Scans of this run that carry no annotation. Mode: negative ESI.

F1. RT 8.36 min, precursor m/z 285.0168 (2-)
mass=50.1583, ab=5.6
mass=57.5685, ab=5.6
mass=60.9865, ab=14.0
mass=79.5081, ab=5.5
mass=90.6802, ab=5.4
mass=91.6227, ab=5.6
mass=98.5268, ab=6.2
mass=111.4621, ab=5.7
mass=136.9842, ab=5.8
mass=167.5881, ab=5.4
mass=178.9923, ab=9.8
mass=199.4390, ab=6.1
mass=216.9883, ab=17.2
mass=235.7130, ab=6.9
mass=244.9850, ab=26.7
mass=256.9914, ab=5.1
mass=257.0214, ab=100.0
mass=264.9877, ab=35.0

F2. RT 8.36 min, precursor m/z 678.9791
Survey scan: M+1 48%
mass=60.9844, ab=22.8
mass=162.1918, ab=9.2
mass=166.9919, ab=100.0
mass=260.1595, ab=10.1
mass=302.2344, ab=16.4
mass=524.7927, ab=9.3
mass=607.2213, ab=10.1
mass=678.9841, ab=10.6

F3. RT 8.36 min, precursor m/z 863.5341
mass=60.9835, ab=56.3
mass=103.8673, ab=28.0
mass=202.7648, ab=33.6
mass=213.0143, ab=100.0
mass=382.7949, ab=29.7
mass=671.3862, ab=31.9
mass=702.9645, ab=36.9

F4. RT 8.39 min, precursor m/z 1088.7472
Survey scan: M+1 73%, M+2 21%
mass=143.1186, ab=44.6
mass=144.1017, ab=28.2
mass=155.0817, ab=59.2
mass=186.1246, ab=29.8
mass=188.2305, ab=23.5
mass=197.1287, ab=100.0
mass=256.2023, ab=45.2
mass=257.1613, ab=25.2
mass=438.3915, ab=26.3
mass=592.3210, ab=24.9
mass=893.6182, ab=38.2
mass=1088.7355, ab=38.6

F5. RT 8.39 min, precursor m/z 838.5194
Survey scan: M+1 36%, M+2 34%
mass=67.9644, ab=80.8
mass=67.9692, ab=90.5
mass=108.0464, ab=82.4
mass=136.0906, ab=82.3
mass=285.8943, ab=96.6
mass=388.1181, ab=90.8
mass=655.3842, ab=100.0
mass=764.6351, ab=97.2

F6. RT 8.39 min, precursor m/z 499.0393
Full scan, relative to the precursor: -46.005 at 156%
mass=55.0564, ab=12.9
mass=156.8891, ab=12.2
mass=213.0128, ab=16.9
mass=215.1902, ab=14.1
mass=223.0213, ab=13.9
mass=246.7822, ab=13.0
mass=330.3134, ab=11.7
mass=453.0325, ab=100.0

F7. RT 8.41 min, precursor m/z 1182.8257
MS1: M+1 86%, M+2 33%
mass=302.1876, ab=100.0
mass=375.7684, ab=62.0
mass=568.8654, ab=56.8
mass=645.8018, ab=61.9
mass=1114.0688, ab=61.7
mass=1114.3380, ab=61.6

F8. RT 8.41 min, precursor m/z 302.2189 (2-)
mass=60.4942, ab=18.3
mass=85.8241, ab=18.3
mass=93.8171, ab=17.8
mass=137.0418, ab=21.5
mass=137.7923, ab=19.9
mass=151.8401, ab=20.4
mass=216.5027, ab=100.0
mass=256.0250, ab=46.5
mass=257.0214, ab=79.7
mass=261.2663, ab=21.1
mass=282.9803, ab=31.5

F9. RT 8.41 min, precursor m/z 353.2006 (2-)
mass=53.2029, ab=3.6
mass=57.1964, ab=4.3
mass=60.7369, ab=5.2
mass=61.6979, ab=3.4
mass=92.7894, ab=3.2
mass=96.9591, ab=33.6
mass=113.4158, ab=3.4
mass=162.2624, ab=3.5
mass=169.1030, ab=3.4
mass=216.4869, ab=16.2
mass=266.9873, ab=7.0
mass=295.1515, ab=4.2
mass=312.9934, ab=5.4
mass=332.9737, ab=7.3
mass=353.2009, ab=100.0

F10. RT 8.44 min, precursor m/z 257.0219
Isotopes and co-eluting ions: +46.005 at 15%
mass=60.9818, ab=10.2
mass=140.8141, ab=5.2
mass=182.9545, ab=8.7
mass=188.9987, ab=6.4
mass=213.0143, ab=100.0
mass=214.8134, ab=23.6
mass=214.8399, ab=19.2
mass=216.9903, ab=20.9
mass=221.8438, ab=7.2
mass=228.9892, ab=12.7
mass=236.9977, ab=11.5
mass=257.0245, ab=97.0

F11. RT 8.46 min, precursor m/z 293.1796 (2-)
mass=60.9856, ab=1.9
mass=96.9590, ab=49.8
mass=193.1591, ab=3.7
mass=228.0247, ab=1.9
mass=229.0283, ab=5.7
mass=242.9863, ab=2.3
mass=252.9901, ab=3.1
mass=272.9980, ab=2.7
mass=293.1794, ab=100.0
mass=302.1869, ab=2.1

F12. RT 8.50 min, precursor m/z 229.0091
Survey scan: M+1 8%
mass=229.0091, ab=100.0

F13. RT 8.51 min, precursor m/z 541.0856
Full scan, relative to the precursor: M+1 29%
mass=60.9852, ab=6.0
mass=60.9882, ab=10.4
mass=195.0234, ab=11.8
mass=213.0139, ab=85.4
mass=244.1913, ab=5.9
mass=282.7675, ab=6.0
mass=302.2335, ab=9.8
mass=497.0955, ab=100.0

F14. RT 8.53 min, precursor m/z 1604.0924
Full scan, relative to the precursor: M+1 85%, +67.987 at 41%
mass=140.9527, ab=5.1
mass=215.5848, ab=30.5
mass=226.7994, ab=4.9
mass=266.6821, ab=4.6
mass=277.2173, ab=31.2
mass=279.2335, ab=100.0
mass=350.7102, ab=4.7
mass=404.8511, ab=5.8
mass=674.3672, ab=6.2
mass=764.5225, ab=18.2

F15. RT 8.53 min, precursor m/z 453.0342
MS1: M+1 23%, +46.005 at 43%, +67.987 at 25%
mass=60.9861, ab=7.3
mass=86.8733, ab=5.8
mass=99.0664, ab=5.3
mass=99.9444, ab=5.2
mass=143.0108, ab=31.2
mass=213.0144, ab=54.6
mass=239.0094, ab=7.4
mass=302.1917, ab=10.4
mass=453.0346, ab=100.0

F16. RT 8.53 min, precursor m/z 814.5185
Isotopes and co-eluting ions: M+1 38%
mass=57.0143, ab=17.8
mass=60.9860, ab=58.6
mass=68.8966, ab=23.0
mass=90.0281, ab=26.0
mass=120.0185, ab=20.1
mass=231.1906, ab=18.7
mass=279.2336, ab=100.0
mass=302.1924, ab=38.7
mass=354.1154, ab=21.8
mass=363.4154, ab=21.8
mass=551.3339, ab=22.2

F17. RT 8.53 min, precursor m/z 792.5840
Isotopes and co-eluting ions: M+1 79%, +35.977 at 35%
mass=55.0065, ab=43.3
mass=60.9819, ab=81.7
mass=60.9848, ab=73.5
mass=231.0390, ab=46.9
mass=270.1981, ab=52.7
mass=703.5563, ab=52.8
mass=792.5864, ab=100.0

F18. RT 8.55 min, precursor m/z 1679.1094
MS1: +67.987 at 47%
mass=139.7068, ab=19.9
mass=161.3152, ab=23.6
mass=197.7914, ab=22.7
mass=277.2159, ab=36.4
mass=279.2337, ab=100.0
mass=303.2340, ab=38.9
mass=513.9378, ab=21.8
mass=1123.7111, ab=23.7

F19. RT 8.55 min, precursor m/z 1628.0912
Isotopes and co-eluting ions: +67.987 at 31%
mass=119.8999, ab=8.9
mass=144.0053, ab=9.8
mass=168.0432, ab=10.5
mass=188.6558, ab=9.5
mass=221.2863, ab=10.1
mass=236.3258, ab=10.8
mass=253.2168, ab=38.0
mass=277.2166, ab=34.9
mass=279.2339, ab=100.0
mass=283.2456, ab=12.2
mass=327.2330, ab=29.9
mass=449.8123, ab=10.9
mass=764.5200, ab=15.4
mass=788.5220, ab=14.0
mass=1519.4500, ab=14.7
mass=1523.8861, ab=13.4
mass=1625.2523, ab=13.6

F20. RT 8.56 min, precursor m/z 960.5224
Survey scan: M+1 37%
mass=112.9848, ab=100.0
mass=159.1650, ab=26.1
mass=171.8973, ab=24.0
mass=302.1095, ab=23.9
mass=302.1820, ab=38.6
mass=308.3607, ab=24.6
mass=309.2068, ab=24.0
mass=703.9895, ab=38.9
mass=792.2512, ab=26.0

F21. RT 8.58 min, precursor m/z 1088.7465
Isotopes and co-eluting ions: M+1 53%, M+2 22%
mass=143.1185, ab=57.1
mass=155.0819, ab=76.2
mass=186.1243, ab=39.0
mass=197.1290, ab=100.0
mass=256.2035, ab=38.9
mass=264.7552, ab=24.9
mass=282.7619, ab=26.3
mass=302.1867, ab=52.3
mass=414.6621, ab=24.9
mass=508.3509, ab=36.2
mass=911.9315, ab=30.9
mass=1088.7528, ab=61.2

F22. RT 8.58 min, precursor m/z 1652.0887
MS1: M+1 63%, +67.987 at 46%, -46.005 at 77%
mass=151.8638, ab=25.6
mass=161.9738, ab=24.0
mass=253.2177, ab=100.0
mass=302.0643, ab=27.8
mass=327.2341, ab=85.1
mass=788.5182, ab=45.1
mass=971.0260, ab=29.6
mass=1499.0010, ab=30.9

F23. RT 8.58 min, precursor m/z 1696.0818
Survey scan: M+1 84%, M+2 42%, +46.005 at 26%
mass=241.4343, ab=29.5
mass=302.2411, ab=100.0
mass=512.3287, ab=29.7

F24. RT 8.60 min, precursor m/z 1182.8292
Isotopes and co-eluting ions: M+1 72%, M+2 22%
mass=111.9952, ab=39.3
mass=139.8591, ab=37.4
mass=191.2324, ab=42.7
mass=197.1288, ab=68.2
mass=891.4811, ab=45.3
mass=987.6943, ab=48.5
mass=1138.6067, ab=47.3
mass=1182.8302, ab=100.0

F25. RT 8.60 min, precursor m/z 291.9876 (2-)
mass=228.0253, ab=100.0
mass=291.9876, ab=99.8

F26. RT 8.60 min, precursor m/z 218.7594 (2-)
mass=60.9853, ab=36.8
mass=60.9883, ab=22.7
mass=97.5529, ab=14.4
mass=124.8414, ab=15.6
mass=132.9895, ab=27.4
mass=142.9927, ab=17.8
mass=154.9919, ab=19.5
mass=170.9869, ab=70.5
mass=178.9924, ab=85.6
mass=184.9487, ab=17.2
mass=190.9926, ab=33.2
mass=198.9812, ab=77.1
mass=198.9996, ab=100.0

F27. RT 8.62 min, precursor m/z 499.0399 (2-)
mass=60.6659, ab=13.7
mass=81.1900, ab=10.8
mass=86.1222, ab=10.8
mass=122.5314, ab=9.5
mass=213.0134, ab=18.2
mass=217.9322, ab=10.2
mass=217.9529, ab=25.4
mass=282.8098, ab=9.4
mass=314.9906, ab=10.4
mass=389.4522, ab=12.4
mass=390.3741, ab=10.8
mass=453.0335, ab=100.0

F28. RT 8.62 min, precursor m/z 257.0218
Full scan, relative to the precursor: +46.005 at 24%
mass=60.9866, ab=10.8
mass=92.9945, ab=6.2
mass=140.9958, ab=4.9
mass=188.9958, ab=6.3
mass=210.9506, ab=10.2
mass=213.0143, ab=94.5
mass=216.9894, ab=20.8
mass=228.9615, ab=5.8
mass=228.9896, ab=13.9
mass=231.0268, ab=6.1
mass=236.9969, ab=10.9
mass=257.0245, ab=100.0

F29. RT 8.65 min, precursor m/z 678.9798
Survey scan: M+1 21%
mass=166.9916, ab=100.0
mass=314.9890, ab=14.6
mass=329.2959, ab=11.0
mass=334.8190, ab=10.9
mass=419.1654, ab=13.2
mass=598.3096, ab=11.6
mass=678.9841, ab=14.9

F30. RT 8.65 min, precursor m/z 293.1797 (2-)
mass=60.6932, ab=1.7
mass=92.9948, ab=2.3
mass=96.9590, ab=52.1
mass=193.1601, ab=4.5
mass=217.2853, ab=3.2
mass=228.0243, ab=1.8
mass=229.0293, ab=5.7
mass=242.9854, ab=2.3
mass=249.1848, ab=1.7
mass=252.9893, ab=3.8
mass=272.9953, ab=4.0
mass=293.1793, ab=100.0

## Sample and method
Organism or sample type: Mus musculus
Mass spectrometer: Thermo Q Exactive HF-X Orbitrap
Run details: extract: water/methanol/MTBE liquid-liquid partition; genotype: p53 K316P mutant; material: liver; strain: C57BL/6J; method: reversed phase C18 lipidomics, positive/negative switching; experimental factor(s): p53 K316P m/m
Dataset: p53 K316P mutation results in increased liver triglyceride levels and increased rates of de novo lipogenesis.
